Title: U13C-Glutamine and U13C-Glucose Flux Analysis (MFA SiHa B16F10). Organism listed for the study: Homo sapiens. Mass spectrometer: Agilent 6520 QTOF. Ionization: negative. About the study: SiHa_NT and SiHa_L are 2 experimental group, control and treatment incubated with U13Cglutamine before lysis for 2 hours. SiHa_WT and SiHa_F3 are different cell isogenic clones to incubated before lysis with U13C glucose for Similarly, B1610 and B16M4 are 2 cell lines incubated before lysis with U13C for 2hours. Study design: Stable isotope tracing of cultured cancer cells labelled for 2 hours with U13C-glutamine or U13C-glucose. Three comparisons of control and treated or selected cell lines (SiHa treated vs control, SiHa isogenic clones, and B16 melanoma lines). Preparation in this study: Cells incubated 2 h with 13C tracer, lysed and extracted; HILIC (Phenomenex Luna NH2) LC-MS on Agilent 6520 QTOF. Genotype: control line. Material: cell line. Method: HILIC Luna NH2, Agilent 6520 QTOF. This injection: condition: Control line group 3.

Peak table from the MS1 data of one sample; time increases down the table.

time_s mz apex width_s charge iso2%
1020 450.827 9.8e2 6 - -
1021 338.052 1.3e3 20 - -
1021 412.826 1.2e3 16 - -
1021 143.044 1.0e3 14 - -
1022 96.970 2.0e3 17 - -
1022 257.920 1.0e3 5 - -
1023 236.911 3.4e3 10 - -
1023 177.030 1.5e3 14 - -
1023 395.863 1.3e3 16 - -
1023 178.975 1.0e3 18 - -
1024 235.914 3.1e3 14 - -
1024 313.890 2.8e3 11 - -
1024 474.840 2.3e3 23 - -
1024 398.857 2.1e3 22 1 -
1024 408.877 2.0e3 13 1 -
1024 374.852 1.7e3 5 - -
1024 394.842 1.4e3 21 - -
1024 514.945 1.3e3 11 1 -
1024 275.105 1.1e3 17 - -
1024 434.818 1.1e3 9 - -
1024 294.999 1.0e3 14 - -
1025 256.896 3.3e3 24 - -
1025 175.948 2.7e3 19 - -
1025 432.823 2.2e3 13 - -
1025 334.870 2.1e3 24 - -
1025 476.830 2.1e3 15 1 -
1025 412.822 1.6e3 22 - -
1025 416.862 1.5e3 13 1 -
1025 468.841 1.1e3 12 - -
1026 78.960 3.2e3 23 - -
1026 291.032 2.3e3 18 - -
1026 254.955 1.9e3 10 - -
1026 253.923 1.6e3 14 - -
1026 157.123 1.2e3 70 - -
1026 316.877 1.2e3 11 - -
1027 118.952 1.8e3 17 - -
1027 450.833 1.7e3 6 - -
1027 376.848 1.3e3 12 - -
1027 276.884 1.2e3 30 - -
1027 150.941 1.2e3 7 - -
1027 486.853 1.1e3 15 - -
1027 534.801 1.0e3 19 - -
1028 354.853 2.1e3 18 - -
1028 255.233 1.5e3 32 - -
1028 956.973 1.2e3 115 - -
1028 430.834 1.2e3 70 - -
1028 230.912 1.1e3 22 - -
1029 214.933 2.9e3 9 - -
1029 376.853 1.3e3 16 - -
1030 261.073 1.7e3 10 - -
1031 260.911 1.1e3 17 - -
1032 247.057 2.1e3 18 - -
1032 290.878 1.2e3 23 - -
1034 310.987 2.2e3 9 - -
1034 275.102 1.3e3 5 - -
1034 193.055 1.0e3 6 - -
1035 134.924 1.1e3 5 - -
1036 310.895 2.0e3 9 - -
1036 332.856 1.7e3 10 - -
1037 254.897 1.7e3 8 - -
1037 275.105 1.1e3 4 - -
1037 440.869 1.1e3 6 - -
1038 275.882 1.5e3 24 - -
1038 216.922 1.4e3 7 - -
1039 178.895 2.9e3 29 - -
1039 134.895 1.2e3 6 - -
1039 354.851 1.0e3 14 - -
1040 310.991 2.5e3 19 - -
1040 150.940 1.7e3 4 - -
1040 271.884 1.1e3 29 - -
1040 348.859 1.0e3 16 - -
1042 367.067 2.4e3 22 - -
1042 314.909 1.2e3 8 - -
1043 177.045 1.3e3 14 - -
1043 236.871 1.2e3 7 - -
1044 117.929 3.3e3 23 - -
1044 236.950 1.1e3 28 - -
1044 276.876 1.0e3 21 - -
1045 384.032 1.3e3 10 - -
1045 193.908 1.1e3 29 - -
1046 330.895 1.6e3 10 - -
1047 351.859 2.7e3 35 - -
1047 254.892 1.5e3 9 - -
1047 400.007 1.3e3 18 - -
1048 174.060 1.4e3 21 - -
1048 247.055 1.1e3 9 - -
1049 363.054 1.2e3 20 - -
1049 198.957 1.1e3 11 - -
1049 304.172 1.0e3 14 - -
1050 459.309 1.3e3 13 - -
1050 475.301 1.2e3 99 - -
1051 440.872 1.2e3 24 - -
1051 459.306 1.1e3 34 - -
1053 275.108 1.3e3 20 - -
1053 211.074 1.0e3 29 - -
1055 473.288 1.3e3 102 - -
1055 348.856 1.1e3 11 - -
1056 98.953 2.1e3 317 - -
1056 271.093 1.3e3 11 - -
1056 193.053 1.2e3 16 - -
1056 146.029 1.0e3 28 - -
1057 257.926 1.4e3 21 - -
1058 122.968 1.8e3 79 - -
1058 332.861 1.2e3 29 - -
1058 358.877 1.1e3 62 - -
1059 352.056 2.2e3 19 - -
1059 416.269 1.4e3 85 - -
1059 397.865 1.0e3 11 - -
1059 430.827 9.8e2 43 - -
1060 220.888 2.6e3 129 - -
1061 254.958 2.1e3 54 - -
1061 211.078 1.0e3 29 - -
1062 59.015 3.2e3 193 - -
1062 254.897 2.0e3 51 - -
1062 192.069 1.2e3 31 - -
1062 489.287 1.1e3 50 1 -
1063 196.992 1.7e3 63 - -
1064 216.914 9.8e2 7 - -
1065 140.939 1.3e3 36 - -
1065 275.104 1.1e3 26 - -
1067 214.913 2.3e3 34 - -
1067 275.881 1.1e3 23 - -
1067 272.094 1.0e3 6 - -
1068 204.913 2.7e3 81 - -
1068 150.940 1.6e3 12 - -
1068 198.956 1.1e3 9 - -
1068 364.887 1.0e3 16 - -
1069 174.059 2.3e3 111 - -
1069 253.021 1.7e3 64 1 -
1069 236.864 1.3e3 7 - -
1069 308.074 1.2e3 23 - -
1069 312.891 1.2e3 14 - -
1070 233.047 1.8e3 19 - -
1070 188.936 1.2e3 16 - -
1071 369.588 1.2e3 22 - -
1072 447.274 1.4e3 47 - -
1073 740.188 1.2e3 23 1 -
1073 235.180 1.0e3 37 - -
1074 177.038 1.3e3 14 - -
1074 308.078 1.1e3 26 - -
1077 176.045 2.3e3 122 - -
1077 188.903 2.0e3 40 - -
1077 205.038 1.2e3 22 - -
1077 461.290 1.2e3 98 - -
1077 585.047 1.0e3 19 - -
1078 159.893 1.3e3 32 - -
1079 354.857 1.1e3 17 - -
1080 579.027 2.9e3 20 1 -
1080 402.994 1.7e3 22 - -
1081 192.952 1.7e3 23 - -
1082 112.013 1.2e3 16 - -
1082 295.996 9.8e2 13 - -
1083 129.020 2.1e3 24 - -
1083 147.030 1.4e3 19 - -
1084 285.099 1.3e3 87 - -
1084 113.016 1.1e3 18 - -
1084 742.069 1.1e3 27 - -
1085 270.931 1.9e3 9 - -
1085 293.994 1.3e3 16 - -
1085 230.859 1.2e3 49 - -
1085 372.970 1.2e3 20 - -
1085 275.010 1.1e3 12 - -
1085 414.860 9.8e2 9 - -
1086 296.997 1.4e3 8 - -
1087 196.036 2.3e3 20 - -
1087 212.913 1.9e3 9 - -
1087 198.908 1.0e3 85 - -
1088 459.309 1.2e3 145 - -
1088 332.862 9.8e2 4 - -
1090 254.958 2.0e3 166 - -
1090 271.099 1.4e3 102 - -
1091 248.870 2.1e3 51 - -
1091 188.938 1.1e3 15 - -
1092 208.071 1.1e3 47 - -
1093 247.048 1.1e3 6 - -
1094 265.147 1.3e3 7 - -
1095 430.833 1.1e3 6 - -
1095 380.904 1.0e3 35 - -
1095 216.922 9.8e2 10 - -
1096 374.857 1.1e3 30 - -
1097 257.925 1.5e3 40 - -
1097 416.267 1.4e3 19 1 -
1098 94.981 2.3e3 189 - -
1098 150.942 1.9e3 116 - -
1098 187.997 1.1e3 6 - -
1098 330.847 1.0e3 17 - -
1099 249.019 1.7e3 12 - -
1099 192.068 1.5e3 22 - -
1099 265.150 1.3e3 14 - -
1099 198.957 1.2e3 19 - -
1101 332.862 1.3e3 5 - -
1101 304.171 1.0e3 8 - -
1102 330.899 1.6e3 33 - -
1102 358.875 1.4e3 13 - -
1103 236.866 1.6e3 34 - -
1103 146.029 1.0e3 62 - -
1104 188.903 2.1e3 23 - -
1105 214.914 2.9e3 22 - -
1105 193.038 1.5e3 7 - -
1107 368.811 9.9e2 7 - -
1108 248.871 2.3e3 26 - -
1109 248.870 2.6e3 119 - -
1109 354.856 1.1e3 43 - -
1110 260.914 1.0e3 7 - -
1111 312.894 1.5e3 27 - -
1111 432.264 1.3e3 102 - -
1113 348.853 1.1e3 17 - -
1114 308.837 1.7e3 61 - -
1115 253.021 1.8e3 77 - -
1115 233.044 1.7e3 44 - -
1115 416.271 1.3e3 12 - -
1117 312.988 1.4e3 6 - -
1117 265.149 1.0e3 7 - -
1118 219.562 1.3e3 21 - -
1118 247.049 1.1e3 26 - -
1119 330.899 1.7e3 13 - -
1121 254.903 2.0e3 10 - -
1122 192.071 1.0e3 11 - -
1122 287.913 9.9e2 13 - -
1123 188.905 2.4e3 39 - -
1123 447.275 1.5e3 204 - -
1123 249.018 1.3e3 28 - -
1123 255.232 1.3e3 9 - -
1124 406.247 1.1e3 63 - -
1125 196.991 1.7e3 7 - -
1125 177.036 1.4e3 34 - -
1125 440.943 1.3e3 19 - -
1125 424.975 1.0e3 18 - -
1125 159.892 9.8e2 17 - -
1126 440.950 1.7e3 21 - -
1126 982.996 1.0e3 15 - -
1126 442.866 9.9e2 21 - -
1127 414.865 1.5e3 50 - -
1127 476.837 1.2e3 21 - -
1127 193.050 1.1e3 15 - -
1128 408.012 1.6e3 19 - -
1128 318.888 1.2e3 34 - -
1128 255.236 1.1e3 8 - -
1129 448.003 2.6e3 24 - -
1130 395.866 1.7e3 28 - -
1130 380.903 1.1e3 8 - -
1130 332.861 1.1e3 7 - -
1133 503.998 1.8e3 21 1 -
1133 372.865 1.2e3 38 - -
1133 265.149 1.1e3 22 - -
1134 463.977 3.2e3 21 - -
1134 330.899 1.7e3 10 - -
1134 354.852 1.5e3 39 - -
1134 476.843 1.3e3 15 - -
1135 318.886 1.4e3 8 - -
1135 285.096 1.2e3 28 - -
1135 346.057 1.1e3 20 - -
1135 429.031 1.0e3 21 - -
1135 442.871 1.0e3 27 - -
1136 312.983 1.2e3 9 - -
1136 193.052 1.1e3 35 - -
1136 140.938 1.1e3 69 - -
1137 395.870 2.3e3 22 - -
1137 285.047 1.4e3 100 - -
1137 374.858 1.2e3 25 - -
1138 230.861 1.5e3 56 - -
1138 330.845 1.2e3 27 - -
1139 380.907 1.1e3 25 - -
1140 433.294 2.2e3 160 - -
1140 416.269 1.4e3 168 - -
1140 490.801 1.1e3 29 - -
1141 204.913 2.1e3 55 - -
1143 196.993 1.2e3 34 - -
1145 308.837 1.5e3 21 - -
1145 255.233 1.3e3 61 - -
1145 271.880 1.3e3 73 - -
1145 475.301 1.2e3 25 - -
1145 578.816 1.1e3 30 - -
1146 449.290 2.0e3 335 - -
1147 264.005 1.1e3 20 - -
1148 249.022 1.4e3 13 - -
1148 332.869 1.0e3 18 - -
1149 312.985 1.2e3 10 - -
1150 414.870 2.8e3 42 - -
1150 146.031 9.9e2 27 - -
1151 364.889 1.9e3 101 - -
1151 177.036 1.4e3 8 - -
1151 275.106 1.3e3 131 - -
1151 577.240 1.0e3 19 3 -
1153 320.062 1.1e3 7 - -
1153 283.265 1.0e3 33 - -
1154 192.069 1.2e3 36 - -
1154 461.289 1.2e3 65 - -
1155 380.902 1.4e3 18 - -
1155 285.099 1.3e3 16 - -
1155 208.071 1.2e3 89 - -
1156 866.356 2.1e3 26 2 -
1157 577.563 1.1e3 10 3 -
1158 308.837 1.8e3 15 - -
1158 358.879 1.4e3 73 - -
1158 475.305 1.1e3 20 - -
1159 249.018 1.3e3 14 - -
1159 419.088 1.3e3 27 - -
1159 366.885 1.2e3 44 - -
1159 198.957 1.2e3 56 - -
1159 134.934 1.1e3 128 - -
1159 211.074 9.8e2 11 - -
1160 212.912 2.6e3 176 - -
1160 211.914 1.3e3 87 - -
1160 230.858 1.2e3 10 - -
1161 216.916 1.2e3 10 - -
1162 380.906 1.5e3 17 - -
1163 270.930 2.5e3 51 - -
1165 235.112 1.1e3 51 - -
1165 366.890 1.0e3 4 - -
1166 211.915 1.3e3 34 - -
1167 345.014 1.1e3 28 - -
1168 287.912 1.2e3 42 - -
1168 348.855 1.2e3 57 - -
1169 439.872 1.4e3 9 - -
1169 390.254 1.0e3 22 - -
1170 254.902 2.3e3 127 - -
1170 233.039 1.5e3 10 - -
1171 188.904 2.5e3 61 - -
1171 285.097 1.3e3 19 - -
1171 271.099 1.2e3 9 - -
1171 473.288 1.1e3 75 - -
1172 271.095 1.1e3 14 - -
1173 157.123 1.1e3 129 - -
1174 220.887 1.9e3 50 - -
1174 249.019 1.3e3 15 - -
1174 428.836 1.1e3 61 - -
1175 176.981 2.3e3 37 - -
1175 177.036 1.4e3 18 - -
1175 211.077 9.8e2 52 - -
1176 193.053 1.3e3 18 - -
1176 275.880 1.0e3 49 - -
1177 174.059 1.9e3 33 - -
1177 150.943 1.8e3 31 - -
1177 415.872 1.2e3 9 - -
1177 146.030 1.1e3 12 - -
1178 285.048 1.4e3 89 - -
1178 536.805 1.3e3 27 - -
1179 374.851 1.4e3 11 - -
1179 413.824 1.3e3 8 - -
1179 255.235 1.0e3 11 - -
1180 413.875 1.3e3 8 - -
1182 442.016 3.0e3 24 1 -
1182 252.868 9.8e2 10 - -
1183 285.097 1.3e3 24 - -
1183 312.987 1.3e3 32 - -
1183 271.099 1.2e3 40 - -
1183 351.862 1.2e3 66 - -
1184 956.975 1.0e3 224 - -
1185 177.037 1.2e3 5 - -
1186 216.918 1.3e3 59 - -
1187 176.979 1.8e3 5 - -
1187 204.913 1.2e3 41 - -
1187 366.886 1.0e3 29 - -
1190 705.992 1.7e3 160 - -
1190 193.052 1.0e3 13 - -
1191 413.824 1.6e3 7 - -
1191 520.846 1.0e3 42 - -
1192 458.832 1.3e3 26 - -
1193 270.930 2.5e3 33 1 -
1193 330.847 1.5e3 31 - -
1194 288.911 2.8e3 112 - -
1194 371.538 1.7e3 15 - -
1194 580.814 1.0e3 22 - -
1195 475.304 1.3e3 90 - -
1195 192.070 1.3e3 45 - -
1195 348.857 1.3e3 14 - -
1195 379.913 1.1e3 20 - -
1196 249.019 1.4e3 7 - -
1196 230.861 1.4e3 83 - -
1196 177.036 1.3e3 6 - -
1197 174.059 2.0e3 62 - -
1198 196.993 1.3e3 79 - -
1199 458.828 1.6e3 18 - -
1199 271.884 1.3e3 8 - -
1200 435.280 1.1e3 14 - -
1200 220.890 1.1e3 10 - -
1201 433.294 2.3e3 82 - -
1201 233.044 1.5e3 8 - -
1201 413.873 1.3e3 9 - -
1201 332.874 1.3e3 13 - -
1202 176.980 2.1e3 72 - -
1202 416.872 1.5e3 27 - -
1203 212.913 2.5e3 38 - -
1203 271.881 1.5e3 118 - -
1203 230.858 1.1e3 14 - -
1204 249.021 1.0e3 9 - -
1205 176.924 2.9e3 54 - -
1207 579.817 1.5e3 24 - -
1208 275.879 1.4e3 16 - -
1209 198.958 1.1e3 14 - -
1210 492.798 1.1e3 33 - -
1211 348.860 1.3e3 22 - -
1211 491.800 1.0e3 29 - -
1211 255.232 1.0e3 35 - -
1212 431.838 1.1e3 15 - -
1213 134.972 1.8e3 131 - -
1213 177.034 1.6e3 14 - -
1213 330.848 1.5e3 10 - -
1213 332.875 1.2e3 6 - -
